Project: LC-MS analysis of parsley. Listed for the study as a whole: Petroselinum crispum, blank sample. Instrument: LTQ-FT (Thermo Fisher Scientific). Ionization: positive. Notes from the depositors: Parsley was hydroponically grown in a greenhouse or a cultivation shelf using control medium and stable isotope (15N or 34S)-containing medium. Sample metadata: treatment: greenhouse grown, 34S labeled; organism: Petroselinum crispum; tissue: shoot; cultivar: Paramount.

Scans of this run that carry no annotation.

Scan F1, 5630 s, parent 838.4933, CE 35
266.9628 56
325.1136 37
519.6772 46
550.4172 23
595.2992 20
621.4904 26
633.8289 22
642.5377 100
650.1358 23
651.5468 28
656.9437 30
677.7168 49
687.0344 38
699.5379 22
707.2567 33
754.3533 35
772.0924 34
779.1498 58
786.3845 61
793.8193 23
804.0700 22
820.6705 30

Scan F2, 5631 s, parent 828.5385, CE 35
291.2883 3
385.0450 2
485.1386 4
495.0178 4
497.1026 3
503.5208 5
521.1091 7
548.3425 4
549.4758 5
613.4081 4
614.6263 5
667.2906 6
689.6619 3
697.3685 3
753.6733 5
757.9426 3
772.4072 7
783.3264 3
785.8254 6
796.7916 14
797.5147 100
811.5682 8

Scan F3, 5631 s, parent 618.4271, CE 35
221.0809 10
234.2299 14
235.1895 13
236.8958 16
253.1208 13
261.2466 13
285.2267 19
309.1398 10
352.2820 11
363.0917 11
365.3463 18
423.3157 10
433.4374 15
451.4238 10
466.3247 11
490.8813 19
509.4301 12
519.5972 12
550.3051 24
559.3217 20
583.3881 100
601.4074 93

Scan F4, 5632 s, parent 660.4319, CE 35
229.1774 8
264.9161 2
309.2686 9
445.4722 8
462.7739 5
463.4205 100
481.4983 13
487.4827 2
519.6288 4
541.4925 3
589.2321 6
602.7029 2
607.3993 40
613.7592 2
625.1454 15
641.5452 2
642.3790 11
643.1080 3

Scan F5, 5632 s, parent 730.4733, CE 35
281.3339 10
313.3561 8
457.2275 8
502.1586 47
502.7994 8
530.7067 8
533.4344 41
534.5013 81
579.7202 7
593.3495 10
628.3546 16
629.6932 9
644.7501 8
646.2712 26
663.6381 8
664.2796 7
671.5496 11
678.3616 100
695.7077 39
696.3779 23
713.3185 16
714.2094 17

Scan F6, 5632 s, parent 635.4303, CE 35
199.0652 29
227.1309 35
234.7990 17
237.1372 23
292.9821 22
301.2244 16
348.7482 15
352.1000 17
412.0520 18
413.3902 14
427.3037 14
481.0711 23
484.2621 16
503.1754 14
508.4205 23
509.2926 19
552.2339 17
569.4683 16
591.3143 19
600.6894 54
601.3718 21
618.3137 100

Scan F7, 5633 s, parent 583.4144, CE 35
197.1627 5
207.2252 6
209.1565 6
221.1636 6
223.2614 5
233.1700 6
247.1220 9
300.8252 6
333.3549 4
343.2183 6
375.3304 13
397.1973 8
463.4070 6
483.4416 5
491.1638 14
503.5131 8
509.3356 11
523.4147 5
525.3365 7
527.3928 5
547.2370 11
565.3889 100

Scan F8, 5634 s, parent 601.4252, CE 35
195.2259 4
221.2458 6
223.1244 5
237.1652 5
315.1398 3
323.0242 7
367.3249 22
389.3038 5
391.4216 4
397.4171 3
411.3108 35
419.3332 4
421.4370 10
433.3510 3
507.7885 3
509.4279 4
558.1141 15
559.2104 7
565.3911 9
568.9236 4
571.3083 4
583.4661 100

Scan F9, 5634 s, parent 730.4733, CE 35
338.9603 6
389.0627 12
417.2141 7
445.3284 8
453.3987 12
501.4517 23
502.3937 73
533.4030 29
534.4598 100
541.2923 6
628.2483 6
643.6503 8
646.3865 19
656.9063 6
664.6240 7
671.2522 6
677.0670 7
678.4218 99
685.2420 10
695.6440 7
696.3147 7
713.5995 20

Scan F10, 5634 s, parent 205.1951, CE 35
67.0025 2
81.0683 9
83.0044 3
93.0389 3
95.0338 37
106.9431 9
108.9852 56
111.1123 3
121.0141 37
122.9833 33
135.0277 61
145.0876 2
149.0324 100
163.0388 28
168.8354 3
177.0753 4
187.1031 6

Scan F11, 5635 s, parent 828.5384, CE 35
247.0771 10
311.1906 18
404.3090 11
410.8045 11
501.7663 15
522.0286 33
561.2828 38
577.6893 33
588.4235 9
614.6896 27
648.7507 17
666.4855 28
667.2738 59
684.7068 11
685.3268 26
729.8363 19
766.1703 15
768.4081 9
784.4162 14
797.7411 32
798.6333 100
812.4515 40

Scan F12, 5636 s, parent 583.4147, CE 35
183.2060 5
207.0076 7
209.1423 8
221.0933 10
279.3011 5
345.3064 5
353.1601 5
357.2717 6
375.3456 6
403.3744 5
408.3165 5
415.2917 8
425.3328 11
481.3226 7
483.4287 7
491.2961 23
509.4473 7
523.4376 6
525.3713 10
547.4365 19
564.7642 15
565.4427 100

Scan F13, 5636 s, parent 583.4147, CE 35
222.1045 9
233.0373 7
278.3348 9
279.2661 8
356.3278 10
360.1151 8
380.3073 8
411.2773 7
429.4036 10
434.2253 14
440.1784 7
492.2128 19
492.8527 7
507.1649 7
510.4661 8
524.8753 10
526.4973 11
528.7079 8
548.4055 8
565.4213 24
566.4314 100
567.2743 33

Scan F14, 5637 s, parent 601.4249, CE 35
213.2138 9
220.9467 10
234.0082 10
255.0206 9
324.0792 18
368.0918 16
395.1985 12
411.3186 15
412.1458 43
504.4777 10
507.5693 12
522.4392 13
530.1652 9
535.3044 11
543.5077 9
556.4838 10
558.7110 31
559.4866 31
566.5182 28
567.1732 14
584.4040 100
585.2760 9

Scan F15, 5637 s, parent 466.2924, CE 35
184.1813 13
239.1697 7
249.0886 7
271.9545 8
329.3277 6
330.3517 7
332.1610 7
363.3430 8
366.4325 7
374.0204 8
381.1526 11
384.3485 6
395.3652 7
403.0280 21
406.3420 13
416.7063 10
421.2573 13
426.2958 11
430.9513 9
434.7941 15
438.1898 13
448.3148 100

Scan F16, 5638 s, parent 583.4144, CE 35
209.0568 5
221.0276 9
222.9976 8
225.2711 9
248.9642 6
281.2349 10
287.2024 6
316.3663 6
325.1672 6
333.3022 5
344.2225 10
376.3277 13
380.1708 5
491.5629 11
492.3920 18
509.5875 8
521.1520 7
527.2859 9
547.2684 6
548.4225 8
565.4121 20
566.5237 100

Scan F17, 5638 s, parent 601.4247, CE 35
181.0951 9
225.0319 16
225.8463 8
270.1459 8
355.2073 18
362.3178 12
367.0347 11
376.1864 8
410.8931 13
412.2271 24
415.7150 9
422.6716 8
492.9529 8
506.8004 9
510.3085 10
535.4580 8
543.5413 15
558.1001 15
559.2361 35
567.2077 12
584.3990 100
585.0037 12

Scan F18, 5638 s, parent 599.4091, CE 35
221.2559 20
247.2085 8
251.1074 7
311.2089 7
319.2574 8
329.3442 12
336.9558 8
337.7950 9
349.3047 9
355.2669 8
365.4150 12
375.3467 9
377.3302 16
391.4060 9
419.3452 14
431.4058 13
481.2821 10
507.4565 23
525.4193 12
539.3160 11
563.2687 7
581.4415 100

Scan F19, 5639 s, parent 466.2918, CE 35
147.1501 19
178.8966 43
232.2760 12
239.8875 21
242.2349 13
248.1873 29
265.1805 16
268.3165 23
290.7078 15
300.1004 18
378.0128 18
384.8562 54
392.4113 13
408.3832 13
419.9390 31
422.3286 25
423.2785 20
430.3175 25
431.2222 15
447.5241 16
448.4721 98
449.3109 100

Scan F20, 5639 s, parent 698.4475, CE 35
265.0658 7
269.2014 7
303.1695 5
329.2283 5
377.1508 7
409.4192 8
411.2238 10
483.1332 10
497.1772 5
501.4751 100
519.4649 9
536.3904 5
553.6859 5
580.3683 5
600.6558 14
607.0181 5
645.1838 52
655.3013 7
662.9747 28
664.2470 6
680.2656 14
681.0734 9

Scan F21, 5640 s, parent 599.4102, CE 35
181.1111 8
221.1945 25
259.1415 5
265.2587 7
273.3358 5
299.1924 4
300.8946 9
319.2897 8
347.2136 5
365.3786 6
373.4295 11
391.3129 12
431.2271 10
451.1331 4
467.3077 5
507.4573 13
525.2504 5
537.3829 5
539.4020 5
541.4295 9
563.4514 14
581.3610 100

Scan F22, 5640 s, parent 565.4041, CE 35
220.9866 4
271.1249 100
281.1488 2
315.1555 2
317.1740 2
331.2559 3
365.2635 2
379.3200 3
385.3551 2
397.3581 2
403.2668 4
413.2717 2
433.1238 44
459.4547 2
473.3455 10
507.5782 2
509.2927 3
529.5221 4
547.4555 20

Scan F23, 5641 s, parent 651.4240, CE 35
271.0539 100
403.1547 3
433.1840 4
475.0533 4
519.0579 62
564.9549 3

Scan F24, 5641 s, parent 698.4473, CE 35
221.1922 3
317.0035 4
369.1994 3
395.1760 4
424.4737 4
445.2831 4
450.1283 3
466.2863 3
476.3986 3
483.3249 10
501.3840 100
537.4129 4
597.6234 3
599.3953 5
600.7493 4
608.1721 4
636.2447 5
636.9600 3
645.2838 29
662.7419 3
663.3779 8
680.0616 11

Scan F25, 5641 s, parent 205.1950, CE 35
80.9968 6
95.0013 32
96.8816 2
107.0167 9
109.0643 45
121.0423 33
123.0449 39
134.9850 64
144.9332 3
149.0777 100
163.0116 24
177.1284 6
187.0648 8

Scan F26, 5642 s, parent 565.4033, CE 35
271.1075 100
311.2933 2
331.2994 3
345.3658 3
357.4082 4
403.1202 5
433.0626 50
459.4782 4
465.3098 3
473.4139 6
507.3859 2
546.7892 5
547.3908 9

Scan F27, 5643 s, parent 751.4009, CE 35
287.1476 14
324.7742 10
368.1311 15
447.3866 12
455.4775 14
473.2927 11
501.1218 18
519.5924 31
533.4809 12
585.3386 13
589.2293 34
599.2228 13
640.6397 12
647.6026 13
658.2791 17
659.4338 22
665.6835 11
691.1081 13
693.4676 31
705.7826 26
732.5308 68
733.5397 100

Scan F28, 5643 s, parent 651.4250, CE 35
271.0225 100
403.1800 2
433.0870 4
519.1000 60
565.0359 8
633.2622 2

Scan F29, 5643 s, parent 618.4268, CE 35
196.2462 17
207.1562 25
209.2509 15
231.2012 16
245.7245 23
247.1279 16
256.1807 25
268.1362 19
299.2571 18
328.2712 22
349.1583 17
400.3437 16
419.3127 18
464.9808 16
479.5136 18
492.4558 19
508.3071 33
546.2300 22
560.3544 34
561.3261 24
584.2817 73
602.3406 100

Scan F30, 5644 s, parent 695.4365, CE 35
237.0187 14
265.2195 17
347.2266 25
393.3422 39
411.7441 23
427.3653 27
459.2766 31
486.1759 19
491.1581 12
502.3669 17
555.6924 13
597.1462 21
608.2352 47
635.3500 14
643.1882 27
653.2330 27
660.5562 36
661.3239 32
663.3735 16
665.2392 14
678.4057 100
679.4246 36

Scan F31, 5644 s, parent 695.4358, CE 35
333.3623 45
477.1973 16
478.4012 19
485.4937 17
495.2041 17
504.2918 23
506.1885 21
522.4360 23
523.6481 17
534.4951 15
555.4812 27
571.3948 17
577.1398 25
584.2170 28
591.3898 21
609.0274 21
637.5117 18
653.3453 100
660.8853 34
664.6365 17
678.0502 55
678.7211 19

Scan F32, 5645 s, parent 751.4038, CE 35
237.0653 8
279.2437 7
418.3159 8
443.0534 9
519.4938 8
525.5222 21
537.3120 10
565.3606 14
588.7280 19
589.5342 28
593.7037 14
599.4352 15
616.2996 15
617.3625 19
657.8556 11
658.5366 8
692.7133 8
693.8665 8
705.2289 15
707.4678 9
723.0325 7
733.3893 100

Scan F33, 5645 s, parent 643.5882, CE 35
211.0117 19
223.1785 31
274.3088 17
275.1888 17
317.1898 20
383.3704 28
443.3754 40
475.1743 27
483.0471 24
496.5439 22
497.2855 17
509.2307 25
513.1205 34
520.2383 19
531.4675 36
541.6602 30
572.5795 18
593.6950 27
597.3270 71
607.3632 79
608.2862 30
625.4367 100

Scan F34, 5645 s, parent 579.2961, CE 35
203.0058 13
261.3090 18
343.3799 12
345.2889 20
371.9749 24
372.9879 27
417.3436 12
441.4882 36
443.4460 13
456.5166 13
465.2341 35
490.9847 25
499.3674 14
503.5715 25
507.3575 23
518.5823 17
519.3303 51
535.5554 12
543.6646 22
546.9642 13
560.6735 17
561.4631 100

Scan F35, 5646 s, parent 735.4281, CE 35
485.3358 35
486.3735 3
491.2739 100
717.4526 4

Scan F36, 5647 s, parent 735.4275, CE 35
485.3224 35
491.2962 100
492.2790 4
703.5792 3
717.3466 2

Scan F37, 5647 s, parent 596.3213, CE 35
275.1079 20
301.0380 100
302.0438 58
303.3344 32
328.1354 30
389.2099 44
401.4075 22
429.2282 32
433.0618 37
447.3527 35
458.3364 22
463.9432 26
469.0070 22
492.2895 18
519.3480 28
530.5683 28
536.6795 21
543.0394 18
550.5464 40
561.3092 40
578.3362 78
579.4638 74

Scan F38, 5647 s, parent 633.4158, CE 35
234.2234 10
283.2334 10
321.2374 10
333.2531 8
350.3750 8
353.4137 20
363.4020 9
405.2975 13
420.3626 8
429.1953 13
455.3990 8
459.3521 17
492.5388 14
495.4136 8
515.2130 11
559.3413 14
573.4950 8
575.0427 11
597.4318 19
614.7518 19
615.4326 100
616.5575 11

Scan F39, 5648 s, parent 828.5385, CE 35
271.0420 30
307.1105 11
424.4903 12
493.6548 24
539.3414 12
550.4027 23
591.5302 15
599.6989 12
620.6769 38
667.2084 13
670.6328 13
696.6091 16
710.8480 10
732.7121 12
768.9995 10
770.2849 17
786.1263 15
794.6940 27
798.3762 100
811.9331 26
812.5582 19
813.4224 10

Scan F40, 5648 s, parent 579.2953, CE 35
199.0068 11
220.1600 12
308.3121 11
325.0198 11
371.3658 15
415.1956 15
422.4877 10
451.0854 11
455.3924 10
473.2734 14
478.9594 13
487.5683 10
491.4477 22
493.1717 9
503.5250 10
519.4939 20
520.7898 12
533.3885 20
538.4243 14
547.1813 12
549.3325 10
561.0834 100

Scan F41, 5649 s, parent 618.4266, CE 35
221.0635 24
225.1882 17
233.2098 24
255.2652 20
273.1810 11
299.3039 12
322.0786 11
327.2782 10
361.4327 10
363.3935 10
364.4214 11
383.2766 17
414.3499 21
429.3649 10
432.1978 11
490.3925 35
549.4542 11
567.3724 14
581.9346 28
582.5508 66
599.5205 20
600.4283 100

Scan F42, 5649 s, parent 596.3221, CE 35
300.9184 38
312.3479 17
350.2715 25
351.3082 34
356.1604 26
376.6657 29
377.4025 19
405.3440 21
429.2411 17
437.1708 35
501.4532 29
524.2729 25
539.3007 27
541.4661 17
547.4130 18
552.2964 25
560.6197 25
561.4514 40
570.1192 21
578.1875 96
579.3427 100
582.4482 23

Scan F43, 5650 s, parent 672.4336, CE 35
293.2354 19
335.2159 8
339.3997 10
359.0225 6
363.3061 5
384.0486 8
433.1929 4
451.9422 6
475.4354 100
488.2984 5
493.4011 31
538.5786 4
540.9125 4
587.1578 8
601.4974 7
613.2144 7
619.3243 30
629.4250 12
636.6953 9
640.6516 7
653.4888 12
655.0510 10

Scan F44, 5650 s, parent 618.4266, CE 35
209.0276 17
238.1799 14
272.2518 30
277.2849 25
284.0348 19
313.3619 24
336.3869 16
337.3689 17
348.3287 21
383.4591 23
459.3354 20
479.3887 26
492.5942 27
544.8232 15
559.3500 19
560.5253 47
561.4542 27
566.4224 14
570.7294 14
584.3765 85
590.5801 20
602.4645 100

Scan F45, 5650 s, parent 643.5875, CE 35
267.3074 13
289.2552 12
324.8001 13
395.0463 10
411.3569 9
417.3821 18
421.4166 14
437.1145 16
441.4440 12
461.4811 9
464.9166 13
481.2126 11
527.2563 10
541.4772 12
551.7812 15
558.2857 9
563.2258 9
583.3791 24
590.6478 9
607.3251 13
613.7130 9
625.4716 100

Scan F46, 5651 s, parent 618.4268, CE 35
181.0931 11
221.1745 23
224.9168 12
233.1608 31
255.2165 19
271.1904 15
285.0667 11
299.0451 14
337.2701 13
347.1468 11
364.3419 14
365.2264 13
383.2499 18
401.4799 10
414.4384 13
432.2955 15
490.3376 19
564.4191 13
567.3760 14
582.2961 88
599.4370 28
600.3694 100

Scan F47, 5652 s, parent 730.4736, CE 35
475.2908 4
483.5249 10
501.3918 58
515.4562 3
532.7637 9
533.4147 100
600.5347 4
619.5085 2
627.2427 7
641.4333 2
645.2126 8
663.0454 5
663.7032 2
677.4580 79
694.3562 16
695.1545 35
712.2956 5

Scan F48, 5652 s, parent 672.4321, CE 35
202.2454 4
215.1769 8
293.0504 13
324.3378 3
335.1307 9
430.2626 3
457.2155 8
461.2331 4
475.4109 100
493.4569 19
550.9599 9
583.6217 5
587.2681 6
594.7126 7
612.3199 6
615.4617 4
619.2110 6
626.3801 5
629.1315 14
636.4686 6
654.3562 14
655.4219 11

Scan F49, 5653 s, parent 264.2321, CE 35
109.0208 3
120.9669 4
123.0592 5
149.1005 6
205.0432 100
246.1455 7

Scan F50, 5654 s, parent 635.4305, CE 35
270.8279 6
307.2620 7
337.4188 7
339.2958 6
357.2038 8
371.3467 5
379.2215 6
429.4645 6
445.1656 8
490.1395 6
505.0667 9
507.5906 11
567.9512 6
573.2452 15
575.4406 17
577.3928 6
584.3157 11
599.1509 49
601.3338 7
616.9658 18
617.5811 100
618.4753 8

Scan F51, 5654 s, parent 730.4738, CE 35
253.2184 3
391.4796 2
445.3939 3
475.5533 9
483.5414 9
501.4277 51
519.4059 2
533.3248 92
627.4157 6
645.4567 7
663.3502 6
677.4536 100
693.4579 3
694.9226 48
695.6738 4
711.5845 8
712.4991 8

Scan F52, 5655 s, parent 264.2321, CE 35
94.9831 3
123.0735 3
149.1111 4
205.1113 100
246.2252 3

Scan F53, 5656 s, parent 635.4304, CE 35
235.0629 6
341.2024 6
359.2886 8
367.3715 9
406.3392 7
455.4872 6
493.3842 7
494.8829 8
515.0142 6
546.6144 13
547.4522 6
561.5665 7
573.3553 8
575.4282 24
589.2683 15
591.3730 10
599.3108 24
607.3922 7
615.2747 6
616.6744 13
617.3903 100
618.4059 21

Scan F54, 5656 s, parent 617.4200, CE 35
181.2153 6
221.1057 6
225.1158 10
233.2380 4
235.1828 6
261.1925 5
287.0462 4
289.1919 4
315.1485 4
351.1259 4
364.2939 4
365.3088 10
377.3616 6
391.2237 5
409.1591 6
431.3363 28
523.4451 6
541.4109 6
559.5352 11
581.3760 16
598.8444 5
599.4495 100

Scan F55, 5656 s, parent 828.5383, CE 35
271.1453 35
272.1648 9
313.2364 2
468.6937 2
502.3237 6
520.2635 10
548.4955 10
551.1898 3
566.2426 4
612.4175 2
634.6081 3
648.2913 3
660.7061 3
665.3009 2
666.3184 10
678.2028 4
695.1934 5
696.2521 28
790.9612 2
796.4261 100

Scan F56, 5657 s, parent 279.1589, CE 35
94.8741 3
123.0770 2
149.0581 75
152.9514 2
167.0960 3
201.1959 4
202.9337 3
204.1534 17
204.8747 100
221.2611 7
223.0609 10
235.0477 8
236.0656 2
243.2125 4
250.2393 2
261.2428 14

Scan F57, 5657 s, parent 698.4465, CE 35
255.0538 7
270.3390 5
295.0520 9
305.3404 5
308.1632 6
343.0529 10
390.8718 6
395.0872 5
413.2139 11
433.0377 5
469.3395 5
484.4424 13
502.4779 100
523.4717 5
603.4977 5
611.5741 5
646.3437 69
653.1629 4
662.8983 13
663.6538 11
664.6153 10
681.3750 37

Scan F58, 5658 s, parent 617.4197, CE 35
181.1384 5
209.1498 5
223.1406 6
247.2221 3
263.1956 4
311.0791 7
321.2074 4
341.3954 3
365.2953 5
371.3259 4
377.2468 11
379.2493 4
409.1476 5
413.3907 4
423.4199 3
431.4476 31
499.4282 6
523.4849 3
524.9244 5
559.4934 17
581.3652 9
599.4404 100

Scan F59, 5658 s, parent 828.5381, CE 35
271.0761 39
272.1469 16
277.3466 2
317.9606 2
347.4108 2
474.4853 3
502.5303 5
520.5036 12
548.2609 6
613.3328 3
634.3557 3
647.9688 3
666.3649 4
695.6620 6
696.3271 20
796.5093 100
810.5488 3

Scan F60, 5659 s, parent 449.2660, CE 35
160.9540 17
169.0918 38
199.1776 13
216.0329 15
252.2198 17
253.1800 17
273.2814 18
289.2053 15
315.6824 16
321.3276 24
337.3116 100
351.4000 24
353.2832 17
361.2964 41
375.4083 26
389.2201 31
391.2420 69
393.4714 23
403.4367 58
406.4025 24
431.2601 98
431.9765 25

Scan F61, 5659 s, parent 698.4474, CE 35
246.2971 5
309.3210 6
311.3727 4
370.7202 6
410.2671 6
419.1246 5
439.4788 12
453.2730 5
484.4155 22
501.4427 41
502.4920 83
511.0207 11
520.6729 11
530.0798 8
567.3530 17
611.2467 8
615.3339 4
646.2886 100
658.0432 8
664.0784 21
680.2562 12
681.3055 10

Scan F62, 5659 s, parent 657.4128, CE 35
459.5583 4
493.3957 5
507.3394 5
551.3361 15
565.4969 20
581.4422 3
599.4028 100
639.3060 12

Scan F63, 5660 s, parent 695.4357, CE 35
270.8702 13
273.1562 12
301.3524 12
303.2855 12
367.1059 11
401.4737 26
418.9954 14
479.4916 12
527.3665 19
530.6807 23
541.2007 14
562.9302 13
566.9663 23
579.2543 15
583.4727 41
597.5336 22
605.3869 29
627.6246 14
635.6275 12
663.5441 35
676.9926 100
677.7238 47
